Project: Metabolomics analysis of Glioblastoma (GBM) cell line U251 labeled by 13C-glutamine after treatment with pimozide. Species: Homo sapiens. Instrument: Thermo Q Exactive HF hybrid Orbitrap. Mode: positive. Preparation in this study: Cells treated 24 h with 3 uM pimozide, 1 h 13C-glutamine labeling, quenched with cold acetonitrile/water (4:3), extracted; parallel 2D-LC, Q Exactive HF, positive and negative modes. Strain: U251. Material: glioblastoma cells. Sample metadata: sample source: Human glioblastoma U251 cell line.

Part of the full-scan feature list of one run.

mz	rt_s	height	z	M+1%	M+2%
318.190	1003	5.7e5	1	16	-
159.193	1003	4.0e5	-	-	-
415.072	1004	2.5e5	-	-	-
214.107	1004	3.9e5	-	-	-
167.106	1005	3.3e5	1	11	-
311.182	1005	2.8e5	-	-	-
293.195	1005	8.6e5	-	-	-
311.225	1005	1.3e5	-	-	-
310.222	1006	7.6e5	-	-	-
216.195	1007	4.4e5	1	13	-
347.229	1007	1.0e6	1	22	-
238.177	1007	1.8e5	-	-	-
211.169	1007	1.4e5	-	-	-
315.177	1008	1.4e5	-	-	-
384.295	1008	4.2e5	-	-	-
153.127	1008	1.6e5	-	-	-
195.101	1008	1.4e5	-	-	-
171.138	1008	1.3e5	-	-	-
192.175	1010	1.9e5	1	16	-
241.143	1010	2.5e5	-	-	-
228.159	1011	9.7e5	1	13	-
211.132	1011	7.2e5	1	13	-
193.122	1012	3.7e5	-	-	-
135.080	1012	1.4e5	-	-	-
284.148	1012	2.4e5	-	-	-
431.067	1012	1.6e5	-	-	-
306.190	1014	2.8e5	1	19	-
225.148	1014	2.9e5	-	-	-
272.149	1015	5.1e5	1	14	-
255.122	1015	1.3e5	-	-	-
249.109	1015	2.9e5	1	13	-
169.086	1015	5.5e5	1	9	-
288.180	1016	6.4e5	1	15	-
385.062	1017	2.1e5	-	-	-
293.172	1018	2.2e5	-	-	-
213.148	1018	6.0e5	-	-	-
277.237	1018	1.3e5	-	-	-
272.185	1018	1.9e5	1	16	-
251.125	1018	2.1e5	1	12	-
229.143	1018	1.9e5	-	-	-
232.154	1018	1.5e5	-	-	-
311.146	1020	2.6e5	1	15	-
183.101	1020	7.4e5	1	11	-
263.125	1020	4.2e5	1	14	-
241.177	1020	5.5e5	1	12	-
127.111	1020	4.8e5	1	10	-
145.122	1020	3.4e5	1	9	-
295.151	1021	3.1e5	1	15	-
223.132	1021	4.4e5	1	9	-
308.206	1021	1.8e5	1	27	-
256.154	1021	8.4e5	-	-	-
239.127	1022	3.3e5	-	-	-
179.106	1022	2.4e5	-	-	-
221.116	1022	1.3e5	-	-	-
327.177	1023	2.0e5	1	18	-
144.138	1023	2.0e5	-	-	-
290.196	1023	1.7e5	-	-	-
286.164	1024	2.2e5	-	-	-
209.117	1025	2.9e5	1	13	-
237.148	1026	2.4e5	1	14	-
293.135	1027	1.3e5	-	-	-
277.140	1027	1.5e5	1	16	-
311.182	1028	2.8e5	1	22	-
271.189	1028	1.4e5	-	-	-
247.128	1028	2.4e5	-	-	-
282.146	1029	4.9e5	-	-	-
288.154	1029	2.9e5	-	-	-
208.169	1029	2.6e5	-	-	-
186.221	1029	2.3e5	-	-	-
316.175	1029	2.2e5	-	-	-
487.374	1029	1.4e5	1	44	-
841.775	1029	1.3e5	-	-	-
198.185	1029	8.7e5	1	12	-
509.355	1029	7.1e5	1	32	5
180.174	1029	5.4e5	-	-	-
275.232	1029	4.4e5	1	18	-
163.148	1029	2.4e5	-	-	-
181.158	1029	2.2e5	-	-	-
245.175	1029	2.1e5	-	-	-
289.248	1029	1.8e5	-	-	-
63.707	1029	1.8e5	-	-	-
66.325	1029	1.6e5	-	-	-
200.164	1029	2.8e5	-	-	-
231.133	1029	2.6e5	-	-	-
209.153	1029	2.0e5	-	-	-
227.163	1029	1.9e5	-	-	-
74.060	1029	3.6e5	-	-	-
178.159	1029	1.9e5	-	-	-
183.138	1029	1.4e5	-	-	-
235.130	1031	3.8e5	1	12	-
137.096	1031	3.2e5	-	-	-
121.101	1031	2.8e5	-	-	-
177.127	1031	2.7e5	-	-	-
149.132	1031	2.4e5	-	-	-
216.159	1031	1.6e5	-	-	-
318.190	1031	3.0e5	1	20	-
323.146	1031	2.4e5	1	20	-
334.185	1032	2.9e5	-	-	-
339.140	1032	2.3e5	1	19	-
257.174	1032	1.7e5	-	-	-
